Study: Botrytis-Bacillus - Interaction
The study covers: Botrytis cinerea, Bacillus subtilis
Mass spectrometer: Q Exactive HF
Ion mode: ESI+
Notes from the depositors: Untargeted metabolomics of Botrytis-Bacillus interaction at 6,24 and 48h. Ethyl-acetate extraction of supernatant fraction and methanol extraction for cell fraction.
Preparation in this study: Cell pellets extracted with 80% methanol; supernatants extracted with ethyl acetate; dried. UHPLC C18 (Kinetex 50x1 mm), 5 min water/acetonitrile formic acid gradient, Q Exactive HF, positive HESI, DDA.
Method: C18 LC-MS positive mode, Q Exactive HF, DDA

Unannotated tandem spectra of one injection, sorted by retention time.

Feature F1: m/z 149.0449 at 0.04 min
m_z=91.058 height=1000
m_z=149.045 height=585
m_z=73.047 height=520
m_z=93.038 height=438
m_z=121.029 height=343
m_z=75.027 height=292
m_z=115.970 height=246
m_z=138.986 height=135
m_z=121.039 height=100
m_z=116.966 height=97
m_z=121.064 height=93

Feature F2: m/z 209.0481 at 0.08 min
m_z=203.938 height=1000
m_z=185.928 height=277
m_z=119.101 height=176
m_z=130.026 height=171

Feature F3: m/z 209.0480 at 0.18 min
m_z=203.939 height=1000
m_z=185.928 height=229
m_z=209.048 height=186

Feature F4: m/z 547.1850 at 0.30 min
m_z=365.105 height=1000
m_z=205.068 height=290
m_z=265.077 height=279
m_z=170.081 height=70
m_z=278.069 height=62
m_z=104.107 height=53
m_z=223.067 height=53
m_z=203.052 height=46
m_z=136.061 height=45
m_z=134.027 height=40

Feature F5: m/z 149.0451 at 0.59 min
m_z=91.058 height=1000
m_z=93.037 height=652
m_z=149.045 height=582
m_z=121.029 height=544
m_z=73.047 height=331
m_z=75.027 height=304
m_z=85.048 height=162
m_z=53.939 height=133
m_z=65.039 height=130

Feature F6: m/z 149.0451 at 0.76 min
m_z=91.058 height=1000
m_z=149.045 height=606
m_z=93.037 height=602
m_z=73.047 height=423
m_z=121.029 height=401
m_z=75.027 height=313
m_z=116.966 height=254
m_z=115.970 height=198
m_z=138.987 height=150
m_z=54.041 height=101
m_z=121.039 height=100
m_z=130.072 height=99

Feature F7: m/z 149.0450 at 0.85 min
m_z=91.058 height=1000
m_z=149.045 height=560
m_z=93.037 height=512
m_z=73.047 height=446
m_z=121.028 height=399
m_z=75.027 height=215
m_z=116.966 height=163
m_z=138.985 height=152
m_z=115.970 height=117

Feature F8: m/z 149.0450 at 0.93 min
m_z=91.058 height=1000
m_z=149.045 height=830
m_z=93.038 height=783
m_z=73.048 height=632
m_z=121.029 height=582
m_z=115.970 height=371
m_z=75.026 height=291
m_z=116.966 height=166
m_z=138.987 height=165
m_z=118.922 height=128
m_z=50.959 height=126
m_z=101.003 height=126
m_z=80.046 height=122

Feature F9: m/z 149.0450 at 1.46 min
m_z=91.058 height=1000
m_z=93.037 height=636
m_z=149.044 height=503
m_z=73.047 height=475
m_z=121.029 height=364
m_z=115.970 height=298
m_z=75.027 height=271
m_z=65.039 height=176
m_z=121.039 height=129
m_z=138.987 height=116
m_z=79.949 height=98
m_z=56.917 height=88
m_z=63.970 height=83

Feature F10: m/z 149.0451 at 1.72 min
m_z=91.058 height=1000
m_z=149.045 height=701
m_z=93.037 height=537
m_z=73.047 height=439
m_z=75.027 height=405
m_z=121.028 height=344
m_z=115.970 height=274
m_z=121.038 height=126
m_z=143.977 height=119

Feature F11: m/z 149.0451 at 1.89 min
m_z=91.058 height=1000
m_z=149.045 height=647
m_z=93.037 height=486
m_z=73.047 height=442
m_z=121.029 height=428
m_z=115.970 height=353
m_z=75.027 height=187
m_z=65.039 height=162
m_z=138.986 height=135
m_z=121.039 height=114

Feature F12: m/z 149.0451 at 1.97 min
m_z=91.058 height=1000
m_z=149.045 height=522
m_z=93.037 height=431
m_z=73.047 height=383
m_z=121.028 height=326
m_z=75.027 height=321
m_z=115.970 height=209
m_z=138.986 height=94
m_z=121.038 height=86
m_z=52.980 height=83
m_z=52.983 height=82

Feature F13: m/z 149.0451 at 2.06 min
m_z=91.058 height=1000
m_z=93.037 height=553
m_z=149.045 height=517
m_z=73.048 height=471
m_z=121.028 height=457
m_z=75.027 height=299
m_z=116.966 height=140
m_z=65.039 height=132
m_z=115.970 height=127
m_z=57.963 height=118
m_z=138.986 height=105
m_z=97.961 height=103
m_z=121.038 height=98
m_z=59.950 height=87

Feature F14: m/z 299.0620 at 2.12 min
m_z=299.062 height=1000
m_z=283.031 height=186
m_z=285.027 height=185
m_z=281.052 height=57
m_z=69.094 height=45

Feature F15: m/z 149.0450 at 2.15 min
m_z=91.058 height=1000
m_z=93.037 height=451
m_z=149.045 height=451
m_z=73.047 height=336
m_z=75.027 height=301
m_z=121.029 height=275
m_z=65.039 height=111
m_z=115.970 height=110
m_z=138.985 height=84
m_z=133.014 height=81
m_z=121.039 height=74

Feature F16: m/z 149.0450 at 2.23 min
m_z=91.058 height=1000
m_z=149.044 height=466
m_z=93.037 height=448
m_z=121.029 height=304
m_z=73.047 height=304
m_z=75.027 height=170
m_z=115.971 height=166
m_z=116.967 height=161
m_z=79.949 height=124
m_z=65.039 height=87
m_z=121.039 height=78

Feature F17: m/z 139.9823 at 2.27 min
m_z=116.966 height=1000
m_z=139.982 height=514
m_z=80.946 height=207
m_z=98.956 height=59

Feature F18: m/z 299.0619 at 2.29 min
m_z=299.062 height=1000
m_z=283.030 height=221
m_z=285.028 height=153
m_z=224.280 height=65
m_z=79.061 height=51
m_z=63.927 height=49
m_z=86.895 height=47

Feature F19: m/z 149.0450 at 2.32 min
m_z=91.058 height=1000
m_z=149.045 height=422
m_z=73.047 height=406
m_z=93.037 height=385
m_z=121.028 height=296
m_z=115.970 height=233
m_z=75.027 height=213
m_z=65.039 height=152
m_z=138.986 height=117
m_z=120.017 height=93

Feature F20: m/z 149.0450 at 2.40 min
m_z=91.058 height=1000
m_z=149.045 height=582
m_z=93.037 height=495
m_z=73.047 height=455
m_z=121.029 height=451
m_z=75.027 height=228
m_z=65.039 height=138
m_z=116.966 height=134
m_z=115.970 height=121
m_z=121.884 height=110

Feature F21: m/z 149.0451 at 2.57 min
m_z=91.058 height=1000
m_z=149.045 height=543
m_z=121.029 height=448
m_z=93.037 height=409
m_z=73.047 height=405
m_z=115.970 height=278
m_z=75.027 height=273
m_z=111.064 height=113
m_z=91.092 height=92
m_z=71.021 height=90

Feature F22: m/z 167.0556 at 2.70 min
m_z=107.086 height=1000
m_z=167.056 height=796
m_z=138.985 height=494
m_z=157.834 height=432
m_z=84.960 height=429
m_z=96.026 height=373

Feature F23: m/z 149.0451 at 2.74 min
m_z=91.058 height=1000
m_z=149.045 height=565
m_z=93.037 height=549
m_z=121.028 height=471
m_z=73.047 height=386
m_z=75.027 height=244
m_z=115.970 height=230
m_z=138.986 height=168
m_z=116.967 height=137
m_z=121.038 height=118
m_z=67.908 height=114
m_z=69.087 height=96

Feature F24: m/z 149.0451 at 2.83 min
m_z=91.058 height=1000
m_z=121.029 height=952
m_z=149.045 height=711
m_z=93.037 height=525
m_z=73.047 height=495
m_z=115.970 height=292
m_z=75.027 height=265
m_z=121.038 height=226
m_z=65.039 height=202
m_z=97.923 height=138
m_z=116.967 height=132
m_z=126.079 height=122

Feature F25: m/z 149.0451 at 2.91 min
m_z=91.058 height=1000
m_z=149.045 height=588
m_z=93.037 height=460
m_z=121.029 height=459
m_z=73.047 height=434
m_z=75.027 height=284
m_z=115.970 height=195
m_z=65.039 height=105

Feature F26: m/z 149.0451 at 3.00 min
m_z=91.058 height=1000
m_z=93.037 height=531
m_z=121.029 height=457
m_z=149.045 height=449
m_z=73.047 height=364
m_z=115.970 height=227
m_z=75.027 height=214
m_z=116.966 height=132
m_z=53.941 height=102
m_z=138.986 height=102
m_z=122.861 height=101
m_z=65.039 height=98

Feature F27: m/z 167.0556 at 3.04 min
m_z=167.056 height=1000
m_z=128.381 height=509
m_z=64.200 height=466
m_z=69.596 height=443
m_z=99.251 height=416
m_z=80.693 height=380
m_z=63.218 height=377
m_z=50.445 height=337

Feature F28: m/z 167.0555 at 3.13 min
m_z=167.055 height=1000
m_z=107.086 height=585
m_z=62.028 height=400

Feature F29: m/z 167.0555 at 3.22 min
m_z=167.055 height=1000
m_z=109.897 height=310
m_z=127.865 height=305
m_z=52.047 height=300

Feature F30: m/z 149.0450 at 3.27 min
m_z=91.058 height=1000
m_z=121.028 height=601
m_z=149.044 height=543
m_z=93.037 height=465
m_z=73.047 height=442
m_z=75.027 height=307
m_z=115.970 height=213

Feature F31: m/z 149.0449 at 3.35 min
m_z=91.058 height=1000
m_z=149.045 height=556
m_z=121.029 height=518
m_z=73.047 height=448
m_z=93.037 height=400
m_z=75.027 height=249
m_z=65.039 height=151
m_z=115.970 height=143
m_z=53.074 height=119

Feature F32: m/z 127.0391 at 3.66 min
m_z=127.039 height=1000
m_z=71.049 height=110
m_z=55.018 height=110
m_z=81.034 height=87
m_z=99.044 height=77
m_z=109.028 height=75
m_z=69.034 height=58
m_z=53.039 height=44
m_z=86.097 height=42
m_z=121.965 height=33
m_z=81.070 height=29

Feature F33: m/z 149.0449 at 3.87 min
m_z=91.058 height=1000
m_z=149.045 height=583
m_z=73.047 height=478
m_z=93.037 height=461
m_z=121.028 height=386
m_z=75.027 height=271
m_z=121.039 height=184
m_z=115.970 height=134
m_z=65.040 height=116
m_z=138.987 height=109
m_z=66.945 height=97

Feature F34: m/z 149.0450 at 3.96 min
m_z=91.058 height=1000
m_z=149.044 height=560
m_z=121.029 height=537
m_z=73.047 height=514
m_z=93.037 height=475
m_z=75.027 height=311
m_z=115.970 height=237
m_z=65.039 height=216
m_z=121.038 height=133
m_z=146.968 height=128
m_z=101.877 height=123

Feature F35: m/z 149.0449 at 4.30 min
m_z=91.058 height=1000
m_z=121.028 height=716
m_z=149.045 height=409
m_z=73.047 height=378
m_z=93.037 height=349
m_z=75.027 height=305
m_z=121.039 height=196
m_z=65.039 height=134
m_z=115.971 height=128
m_z=94.961 height=103

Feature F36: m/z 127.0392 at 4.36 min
m_z=127.039 height=1000
m_z=71.050 height=136
m_z=55.018 height=104
m_z=109.029 height=66
m_z=99.044 height=63
m_z=53.039 height=57
m_z=86.097 height=56
m_z=81.034 height=49
m_z=93.037 height=44
m_z=69.034 height=39
m_z=95.123 height=36

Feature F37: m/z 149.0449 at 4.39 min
m_z=91.058 height=1000
m_z=121.029 height=648
m_z=149.045 height=566
m_z=93.037 height=396
m_z=73.047 height=384
m_z=75.027 height=366
m_z=65.039 height=170
m_z=62.042 height=105

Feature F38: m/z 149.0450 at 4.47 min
m_z=91.058 height=1000
m_z=121.029 height=699
m_z=149.044 height=647
m_z=93.037 height=556
m_z=73.047 height=449
m_z=75.027 height=317
m_z=65.039 height=146
m_z=121.038 height=144

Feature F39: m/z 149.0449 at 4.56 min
m_z=121.029 height=1000
m_z=91.058 height=606
m_z=149.046 height=302
m_z=73.048 height=287
m_z=93.037 height=266
m_z=65.039 height=237
m_z=75.027 height=208
m_z=121.040 height=204
m_z=111.044 height=99
m_z=134.146 height=76
m_z=125.080 height=73
m_z=79.033 height=73

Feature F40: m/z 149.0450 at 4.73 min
m_z=91.058 height=1000
m_z=93.037 height=639
m_z=149.044 height=573
m_z=121.029 height=566
m_z=73.047 height=463
m_z=65.039 height=183
m_z=75.027 height=181

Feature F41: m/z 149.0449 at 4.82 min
m_z=91.058 height=1000
m_z=149.044 height=604
m_z=73.047 height=583
m_z=121.029 height=578
m_z=93.037 height=499
m_z=75.027 height=267
m_z=65.039 height=217
m_z=121.038 height=131

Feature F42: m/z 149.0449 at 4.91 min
m_z=91.058 height=1000
m_z=121.029 height=619
m_z=149.044 height=558
m_z=73.047 height=494
m_z=93.037 height=480
m_z=75.027 height=243
m_z=121.038 height=142
m_z=65.039 height=139

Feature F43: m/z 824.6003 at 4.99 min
m_z=376.259 height=1000
m_z=74.097 height=735
m_z=449.346 height=237
m_z=224.286 height=62
m_z=302.185 height=53

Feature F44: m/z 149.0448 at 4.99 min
m_z=91.058 height=1000
m_z=121.029 height=643
m_z=149.045 height=609
m_z=93.037 height=541
m_z=73.047 height=482
m_z=75.027 height=354
m_z=65.039 height=193
m_z=121.038 height=152
m_z=139.979 height=141

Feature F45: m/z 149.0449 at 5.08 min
m_z=91.058 height=1000
m_z=121.029 height=604
m_z=149.045 height=524
m_z=73.047 height=487
m_z=93.037 height=342
m_z=75.027 height=307
m_z=65.039 height=190
m_z=121.038 height=178
m_z=59.066 height=108
m_z=103.042 height=105

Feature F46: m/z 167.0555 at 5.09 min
m_z=95.050 height=1000
m_z=84.960 height=554
m_z=167.055 height=504
m_z=93.071 height=342
m_z=121.102 height=314
m_z=125.107 height=278

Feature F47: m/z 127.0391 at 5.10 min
m_z=127.039 height=1000
m_z=71.050 height=128
m_z=55.019 height=115
m_z=53.039 height=87
m_z=99.044 height=81
m_z=109.029 height=79
m_z=81.034 height=63
m_z=57.034 height=61
m_z=67.935 height=58
m_z=86.097 height=43
m_z=71.956 height=37
m_z=67.905 height=36

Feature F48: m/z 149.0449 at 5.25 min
m_z=91.058 height=1000
m_z=121.029 height=563
m_z=93.037 height=440
m_z=73.047 height=402
m_z=149.045 height=384
m_z=75.027 height=257
m_z=65.039 height=206
m_z=121.038 height=131

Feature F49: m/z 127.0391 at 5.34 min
m_z=127.039 height=1000
m_z=55.019 height=108
m_z=71.050 height=105
m_z=109.029 height=68
m_z=81.034 height=53
m_z=99.045 height=50
m_z=67.935 height=49
m_z=53.039 height=45
m_z=86.096 height=39
m_z=100.945 height=37
m_z=81.071 height=37
m_z=94.036 height=31
m_z=74.053 height=30

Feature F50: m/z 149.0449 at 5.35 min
m_z=91.058 height=1000
m_z=121.029 height=593
m_z=73.047 height=463
m_z=149.045 height=401
m_z=93.037 height=400
m_z=65.039 height=255
m_z=75.027 height=246
m_z=121.038 height=212

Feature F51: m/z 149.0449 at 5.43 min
m_z=91.058 height=1000
m_z=149.045 height=769
m_z=121.028 height=745
m_z=93.037 height=568
m_z=73.047 height=396
m_z=75.027 height=393
m_z=65.039 height=220
m_z=111.933 height=185
m_z=114.868 height=150
m_z=66.045 height=136
m_z=54.981 height=133

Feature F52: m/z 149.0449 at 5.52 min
m_z=91.058 height=1000
m_z=121.029 height=671
m_z=73.047 height=431
m_z=149.045 height=368
m_z=93.037 height=319
m_z=75.027 height=243
m_z=65.039 height=204
m_z=141.016 height=113
m_z=121.038 height=110

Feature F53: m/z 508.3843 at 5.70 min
m_z=74.097 height=1000
m_z=57.070 height=103
m_z=303.342 height=47
m_z=72.082 height=42

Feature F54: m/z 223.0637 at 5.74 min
m_z=91.058 height=1000
m_z=73.047 height=754
m_z=223.063 height=442
m_z=193.984 height=376
m_z=166.894 height=340

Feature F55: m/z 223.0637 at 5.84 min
m_z=149.023 height=1000
m_z=223.063 height=296
m_z=91.058 height=227
m_z=57.071 height=127
m_z=167.032 height=93
m_z=164.079 height=71
m_z=80.868 height=69

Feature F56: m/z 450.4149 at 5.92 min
m_z=74.097 height=1000
m_z=224.230 height=124
m_z=57.070 height=111
m_z=57.679 height=52
m_z=272.459 height=52
m_z=115.601 height=49
m_z=63.416 height=47
m_z=108.569 height=47
m_z=74.455 height=44

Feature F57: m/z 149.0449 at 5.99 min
m_z=91.058 height=1000
m_z=121.028 height=828
m_z=149.045 height=563
m_z=93.037 height=431
m_z=75.027 height=374
m_z=73.048 height=273

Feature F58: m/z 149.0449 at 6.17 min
m_z=91.058 height=1000
m_z=121.028 height=918
m_z=149.045 height=476
m_z=73.047 height=388
m_z=121.038 height=356
m_z=93.037 height=339

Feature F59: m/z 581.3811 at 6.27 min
m_z=581.381 height=1000
m_z=203.053 height=184
m_z=69.070 height=106
m_z=303.340 height=79
m_z=52.988 height=42

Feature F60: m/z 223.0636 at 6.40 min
m_z=223.064 height=1000
m_z=198.785 height=452
m_z=147.160 height=448
m_z=69.890 height=405

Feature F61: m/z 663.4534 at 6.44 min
m_z=495.266 height=1000
m_z=439.203 height=706
m_z=383.141 height=466
m_z=327.078 height=399
m_z=551.329 height=321
m_z=57.071 height=263
m_z=607.388 height=76

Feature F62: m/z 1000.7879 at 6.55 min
m_z=495.266 height=1000
m_z=439.203 height=599
m_z=551.330 height=551
m_z=383.141 height=386
m_z=607.389 height=367
m_z=327.078 height=172
m_z=819.161 height=68
m_z=238.297 height=63
m_z=698.638 height=63
m_z=934.604 height=62
m_z=245.768 height=58
m_z=152.026 height=56
m_z=230.111 height=55

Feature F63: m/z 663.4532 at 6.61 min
m_z=495.267 height=1000
m_z=439.203 height=582
m_z=383.141 height=452
m_z=327.079 height=400
m_z=551.328 height=333
m_z=57.071 height=289
m_z=607.389 height=97
m_z=303.344 height=60
m_z=163.006 height=48
m_z=55.028 height=48
m_z=62.984 height=43

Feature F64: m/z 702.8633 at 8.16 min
m_z=226.951 height=1000
m_z=90.977 height=721
m_z=158.964 height=633
m_z=362.928 height=56

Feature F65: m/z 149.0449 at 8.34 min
m_z=91.058 height=1000
m_z=121.028 height=579
m_z=93.037 height=567
m_z=149.045 height=470
m_z=73.047 height=469
m_z=75.027 height=314
m_z=121.039 height=199
m_z=121.966 height=182
m_z=65.039 height=144
m_z=130.036 height=143
m_z=143.038 height=134

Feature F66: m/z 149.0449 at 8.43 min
m_z=91.058 height=1000
m_z=93.037 height=601
m_z=73.047 height=553
m_z=121.028 height=532
m_z=149.045 height=483
m_z=75.027 height=317
m_z=131.974 height=206
m_z=65.039 height=159
m_z=117.981 height=149
m_z=72.938 height=141
m_z=143.927 height=139
m_z=124.118 height=127
m_z=121.038 height=126
m_z=123.153 height=122

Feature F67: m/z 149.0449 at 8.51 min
m_z=91.058 height=1000
m_z=149.045 height=579
m_z=121.028 height=543
m_z=93.037 height=524
m_z=73.047 height=402
m_z=115.970 height=295
m_z=75.027 height=285
m_z=107.906 height=269
m_z=143.927 height=235
m_z=72.938 height=192
m_z=131.974 height=182
m_z=121.038 height=150
m_z=56.953 height=115
m_z=89.058 height=114

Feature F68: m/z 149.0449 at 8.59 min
m_z=91.058 height=1000
m_z=121.029 height=538
m_z=93.037 height=517
m_z=149.045 height=443
m_z=107.906 height=421
m_z=115.970 height=378
m_z=143.927 height=335
m_z=73.047 height=272
m_z=131.975 height=204
m_z=113.964 height=197
m_z=75.027 height=194
m_z=72.938 height=183
m_z=138.985 height=170
m_z=65.039 height=145

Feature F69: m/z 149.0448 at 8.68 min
m_z=91.058 height=1000
m_z=73.047 height=493
m_z=93.037 height=453
m_z=115.970 height=392
m_z=149.045 height=379
m_z=121.029 height=337
m_z=75.027 height=314
m_z=107.906 height=240
m_z=116.967 height=172
m_z=143.927 height=167
m_z=138.986 height=150
m_z=111.897 height=110

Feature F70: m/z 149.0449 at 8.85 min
m_z=91.058 height=1000
m_z=149.045 height=535
m_z=93.037 height=501
m_z=73.047 height=444
m_z=121.028 height=442
m_z=115.970 height=389
m_z=107.906 height=281
m_z=75.027 height=263
m_z=143.927 height=229
m_z=121.039 height=132
m_z=125.917 height=116
m_z=85.021 height=104
m_z=134.933 height=102
m_z=116.966 height=100

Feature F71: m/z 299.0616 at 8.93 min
m_z=299.061 height=1000
m_z=283.029 height=237
m_z=285.028 height=134
m_z=266.997 height=60
m_z=91.058 height=41
m_z=82.060 height=34

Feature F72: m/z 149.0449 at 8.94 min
m_z=91.058 height=1000
m_z=149.044 height=611
m_z=121.029 height=461
m_z=93.037 height=397
m_z=73.047 height=388
m_z=115.970 height=264
m_z=75.027 height=256
m_z=107.906 height=239
m_z=143.927 height=197
m_z=116.966 height=188
m_z=79.950 height=107
m_z=76.987 height=100
m_z=121.038 height=92
m_z=101.904 height=90

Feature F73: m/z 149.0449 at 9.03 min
m_z=91.058 height=1000
m_z=149.045 height=583
m_z=93.037 height=376
m_z=115.970 height=358
m_z=121.028 height=303
m_z=73.047 height=297
m_z=75.027 height=175
m_z=116.966 height=162
m_z=107.906 height=141
m_z=65.040 height=104
m_z=67.029 height=95
m_z=121.038 height=94

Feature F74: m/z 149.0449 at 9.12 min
m_z=91.058 height=1000
m_z=93.037 height=474
m_z=149.045 height=464
m_z=73.047 height=422
m_z=121.029 height=355
m_z=115.970 height=300
m_z=75.027 height=259
m_z=107.906 height=201
m_z=138.987 height=154
m_z=116.966 height=152
m_z=143.926 height=118

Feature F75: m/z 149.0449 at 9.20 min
m_z=91.058 height=1000
m_z=93.037 height=549
m_z=73.047 height=426
m_z=149.045 height=354
m_z=121.028 height=254
m_z=115.970 height=220
m_z=75.027 height=198
m_z=107.906 height=148
m_z=121.039 height=123
m_z=138.986 height=121
m_z=116.966 height=114
m_z=133.015 height=100
m_z=143.927 height=97
m_z=93.071 height=94

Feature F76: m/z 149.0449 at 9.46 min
m_z=91.058 height=1000
m_z=149.044 height=620
m_z=93.037 height=532
m_z=73.047 height=447
m_z=121.029 height=391
m_z=115.970 height=202
m_z=65.039 height=198
m_z=75.027 height=164
m_z=116.966 height=106
m_z=121.038 height=92
m_z=65.094 height=87
m_z=96.936 height=87
m_z=65.912 height=85
m_z=130.034 height=84

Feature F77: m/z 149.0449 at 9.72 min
m_z=91.058 height=1000
m_z=93.038 height=543
m_z=149.045 height=507
m_z=73.047 height=461
m_z=75.027 height=246
m_z=121.028 height=242
m_z=93.043 height=144
m_z=65.039 height=139
m_z=115.970 height=117
m_z=131.031 height=92
m_z=138.986 height=87
m_z=121.040 height=78

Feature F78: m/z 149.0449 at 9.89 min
m_z=91.058 height=1000
m_z=93.037 height=603
m_z=149.045 height=582
m_z=73.047 height=523
m_z=121.028 height=281
m_z=75.027 height=227
m_z=115.970 height=138
m_z=121.039 height=126
m_z=107.906 height=84
m_z=109.036 height=79
m_z=69.047 height=78
